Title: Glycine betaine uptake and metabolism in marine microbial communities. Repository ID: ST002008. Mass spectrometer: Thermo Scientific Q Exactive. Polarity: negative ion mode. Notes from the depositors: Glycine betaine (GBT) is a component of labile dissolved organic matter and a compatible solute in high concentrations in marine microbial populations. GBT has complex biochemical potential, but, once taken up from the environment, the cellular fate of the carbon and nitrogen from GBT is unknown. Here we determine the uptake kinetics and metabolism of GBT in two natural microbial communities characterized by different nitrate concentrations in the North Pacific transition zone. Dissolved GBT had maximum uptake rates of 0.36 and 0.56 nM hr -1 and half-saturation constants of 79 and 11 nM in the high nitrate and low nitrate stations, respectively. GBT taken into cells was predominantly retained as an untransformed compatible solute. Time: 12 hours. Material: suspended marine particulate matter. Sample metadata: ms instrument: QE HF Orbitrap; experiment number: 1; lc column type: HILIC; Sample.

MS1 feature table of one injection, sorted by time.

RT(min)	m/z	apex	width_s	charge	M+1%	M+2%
6.10	560.875	1.8e5	58	-	-	-
6.10	146.972	1.6e5	15	-	-	-
6.11	90.008	4.1e5	6	-	-	-
6.11	61.027	2.7e5	17	-	-	-
6.13	115.075	4.6e5	79	-	-	-
6.13	227.852	2.0e5	33	-	-	-
6.13	141.000	1.2e5	6	-	-	-
6.14	126.997	7.7e5	10	-	-	-
6.14	114.935	5.3e5	5	-	-	-
6.14	272.972	1.1e5	11	-	-	-
6.16	102.055	1.5e5	39	-	-	-
6.16	125.994	1.5e5	34	-	-	-
6.16	167.057	1.1e5	9	-	-	-
6.16	125.034	1.0e5	7	-	-	-
6.18	121.051	1.0e6	4	-	-	-
6.18	133.051	9.9e5	5	-	-	-
6.18	92.024	9.8e5	4	-	-	-
6.18	107.043	9.7e5	5	-	-	-
6.18	171.067	9.6e5	5	-	-	-
6.18	131.035	9.3e5	6	-	-	-
6.18	159.067	9.2e5	5	-	-	-
6.18	163.062	8.9e5	5	-	-	-
6.18	136.050	8.2e5	4	-	-	-
6.18	61.017	7.8e5	5	-	-	-
6.18	186.078	7.7e5	6	-	-	-
6.18	148.051	7.5e5	6	-	-	-
6.18	118.040	7.1e5	5	-	-	-
6.18	123.055	7.0e5	5	-	-	-
6.18	175.062	6.7e5	6	-	-	-
6.18	134.035	6.5e5	5	-	-	-
6.18	173.082	5.6e5	7	-	-	-
6.18	138.066	4.9e5	6	-	-	-
6.18	135.066	4.5e5	7	-	-	-
6.18	177.077	4.4e5	6	-	-	-
6.18	198.078	4.2e5	16	-	-	-
6.18	134.071	4.1e5	7	-	-	-
6.18	189.077	4.1e5	7	-	-	-
6.18	162.078	3.7e5	12	-	-	-
6.18	108.055	3.5e5	13	-	-	-
6.18	87.008	1.5e5	43	-	-	-
